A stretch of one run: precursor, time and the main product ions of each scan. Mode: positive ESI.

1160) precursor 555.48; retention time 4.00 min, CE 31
above 40% of base peak: 538.35
10-40%: 221.07, 229.66, 251.69, 273.74, 295.51, 502.87, 524.89, 537.71
below 10%: 177.08, 199.16, 207.82, 243.17, 250.67, 264.99, 273.10, 282.23, 294.83, 300.21, 309.20, 317.44, 339.32, 340.05, 344.18, 353.06, 361.41, 383.48, 397.11, 405.53, 449.53, 471.57, 480.78, 493.44, 494.27

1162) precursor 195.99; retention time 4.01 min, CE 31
above 40% of base peak: 163.98
10-40%: 163.29
below 10%: 133.18, 134.21, 135.19, 137.05, 149.17, 150.11, 151.11, 154.10, 168.15, 177.06, 178.05, 179.11

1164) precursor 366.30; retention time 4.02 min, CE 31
above 40% of base peak: 320.32
10-40%: 321.26
below 10%: 246.21, 264.20, 292.20, 293.27, 305.24, 322.31

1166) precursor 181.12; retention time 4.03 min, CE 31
above 40% of base peak: 133.17, 134.14
10-40%: 135.13, 148.98
below 10%: 132.25, 161.07, 162.11, 163.13

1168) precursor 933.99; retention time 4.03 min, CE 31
above 40% of base peak: 718.32, 831.43, 876.10
10-40%: 405.41, 480.18, 520.43, 608.46, 719.47, 832.64, 849.52, 867.05, 874.75, 878.12, 882.50, 893.69, 898.56, 905.72, 906.63, 910.73, 911.73, 914.35, 915.11, 922.68, 923.46
below 10%: 521.35, 591.21, 603.39, 775.10, 809.18, 828.42, 852.07, 887.62, 888.81, 901.87, 917.83, 918.66

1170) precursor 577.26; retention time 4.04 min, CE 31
above 40% of base peak: 560.37
10-40%: 221.16, 229.66, 243.10, 251.55, 265.01, 273.61, 295.59, 317.40, 524.82, 546.87, 559.68
below 10%: 177.07, 199.14, 207.44, 228.90, 272.62, 282.14, 294.99, 300.12, 309.01, 326.24, 339.37, 344.18, 353.06, 361.63, 383.34, 397.13, 405.69, 449.39, 471.97, 502.91, 515.44, 516.32, 538.05, 561.14

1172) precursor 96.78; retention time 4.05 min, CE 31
above 40% of base peak: 69.20, 79.19
10-40%: 55.20
below 10%: 68.12

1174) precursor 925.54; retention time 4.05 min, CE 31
above 40% of base peak: 718.45, 831.46, 867.87
10-40%: 405.36, 520.43, 592.29, 859.05
below 10%: 423.33, 446.15, 464.28, 574.25, 575.20, 603.36, 700.43, 716.36, 823.30, 833.23, 853.94, 869.06, 890.68, 902.23, 903.14, 906.58, 907.37, 908.09, 909.14, 911.34, 911.99

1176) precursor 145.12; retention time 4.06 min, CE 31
above 40% of base peak: 85.11, 127.16
below 10%: 86.17, 99.13, 103.07, 126.55

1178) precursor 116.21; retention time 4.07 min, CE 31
above 40% of base peak: 70.07
below 10%: 71.05, 84.07

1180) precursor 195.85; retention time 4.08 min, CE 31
above 40% of base peak: 164.01
10-40%: 163.21, 177.08, 178.08
below 10%: 89.15, 133.18, 134.15, 135.11, 137.13, 138.16, 149.09, 150.10, 151.18, 153.11, 154.11, 167.12, 168.14, 179.13

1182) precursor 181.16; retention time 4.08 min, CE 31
above 40% of base peak: 133.18, 134.13
10-40%: 135.13, 149.05
below 10%: 132.27, 161.97, 163.04

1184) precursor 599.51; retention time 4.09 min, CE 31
above 40% of base peak: 582.16
10-40%: 221.01, 229.47, 242.99, 251.59, 273.64, 295.68, 317.60, 546.89, 568.84, 582.81
below 10%: 177.11, 199.13, 207.55, 265.14, 272.85, 282.16, 309.05, 316.83, 339.47, 353.01, 361.62, 383.47, 397.02, 404.93, 405.63, 427.67, 441.05, 449.40, 471.46, 515.39, 525.05, 537.53, 538.26, 560.27, 580.72

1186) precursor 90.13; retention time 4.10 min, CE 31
above 40% of base peak: 72.08
10-40%: 62.13
below 10%: 61.33, 73.11

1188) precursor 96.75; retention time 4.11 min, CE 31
above 40% of base peak: 69.08
10-40%: 55.09, 68.22, 79.08
below 10%: 82.36

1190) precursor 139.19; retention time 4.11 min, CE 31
above 40% of base peak: 69.07
10-40%: 83.04, 121.17
below 10%: 70.13, 93.18, 95.15, 97.11, 139.08

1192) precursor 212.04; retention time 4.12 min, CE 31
above 40% of base peak: 195.15
10-40%: 193.13, 194.27
below 10%: 119.18, 149.13, 151.08, 160.15, 165.11, 166.11, 179.09, 180.13, 183.10

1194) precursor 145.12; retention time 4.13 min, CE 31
above 40% of base peak: 85.13, 127.06
below 10%: 86.17, 99.19, 103.22

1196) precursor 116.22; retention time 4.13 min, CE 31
above 40% of base peak: 70.10
below 10%: 84.15

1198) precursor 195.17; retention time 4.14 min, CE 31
above 40% of base peak: 134.17
10-40%: 135.09
below 10%: 133.26

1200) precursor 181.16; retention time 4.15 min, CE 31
above 40% of base peak: 133.15, 134.13
10-40%: 135.12, 148.95
below 10%: 132.19, 136.18, 160.99, 162.04, 163.07

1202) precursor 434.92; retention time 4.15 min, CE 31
above 40% of base peak: 423.66
below 10%: 424.42

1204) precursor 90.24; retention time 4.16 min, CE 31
above 40% of base peak: 72.15
10-40%: 61.54, 62.17, 73.22

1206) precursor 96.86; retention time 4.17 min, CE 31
above 40% of base peak: 55.18, 69.23
10-40%: 68.56, 78.93
below 10%: 67.14

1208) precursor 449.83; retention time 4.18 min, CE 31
above 40% of base peak: 438.21
below 10%: 439.03

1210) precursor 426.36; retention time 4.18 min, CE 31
above 40% of base peak: 380.32
10-40%: 381.30, 382.34
below 10%: 306.28, 324.27, 352.25, 365.30, 383.33

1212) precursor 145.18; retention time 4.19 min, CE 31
above 40% of base peak: 85.09, 127.06
below 10%: 86.18, 99.12, 103.11

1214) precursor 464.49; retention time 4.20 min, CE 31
above 40% of base peak: 453.00

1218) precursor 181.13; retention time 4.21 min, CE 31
above 40% of base peak: 133.17, 134.14
10-40%: 135.13, 149.07
below 10%: 132.31, 161.99, 163.05

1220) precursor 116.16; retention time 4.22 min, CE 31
above 40% of base peak: 70.10
below 10%: 84.13

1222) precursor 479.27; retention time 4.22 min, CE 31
above 40% of base peak: 467.70
below 10%: 320.46

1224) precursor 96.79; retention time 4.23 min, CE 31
above 40% of base peak: 55.20, 69.12, 79.13
10-40%: 68.16, 97.18

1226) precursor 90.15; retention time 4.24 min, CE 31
above 40% of base peak: 72.12
10-40%: 61.83
below 10%: 57.16, 73.06

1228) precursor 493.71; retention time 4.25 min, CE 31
above 40% of base peak: 482.34
below 10%: 251.58, 273.51, 305.82, 320.57, 335.20, 364.52, 473.34

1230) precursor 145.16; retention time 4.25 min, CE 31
above 40% of base peak: 85.13, 127.06
below 10%: 86.19, 99.07, 103.16

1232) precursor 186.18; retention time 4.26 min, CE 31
above 40% of base peak: 110.11, 167.08, 169.04
10-40%: 86.19, 111.09, 112.10, 126.09, 139.12, 153.94, 157.18, 168.06
below 10%: 87.16, 97.06, 99.14, 109.27, 121.11, 123.16, 125.08, 127.19, 128.98, 130.23, 138.05, 140.16, 141.11, 142.18, 143.04, 144.12, 149.17, 150.42, 151.13, 152.98, 155.04, 156.22, 158.17, 159.06, 170.08

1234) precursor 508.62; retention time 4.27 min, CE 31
above 40% of base peak: 497.02
below 10%: 221.09, 229.73, 251.49, 273.63, 295.81, 305.93, 320.55, 335.13, 349.89, 473.44

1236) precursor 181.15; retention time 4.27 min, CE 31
above 40% of base peak: 133.18, 134.14
10-40%: 135.14, 148.98
below 10%: 132.27, 160.98, 162.07, 163.05

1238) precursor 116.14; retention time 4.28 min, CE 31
above 40% of base peak: 70.10
below 10%: 84.13

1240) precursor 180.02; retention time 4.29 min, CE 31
above 40% of base peak: 133.13, 134.14
10-40%: 132.11, 135.13, 162.04, 163.12
below 10%: 138.11, 146.94, 151.09, 152.08, 161.07

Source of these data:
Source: Rattus norvegicus
Acquired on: Thermo Q Exactive Orbitrap
Method: positive mode, reversed phase C18-PFP
Material: brain tissue
Sample: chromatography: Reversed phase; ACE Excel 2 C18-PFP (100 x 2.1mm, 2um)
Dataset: Cocaine administration and withdrawal
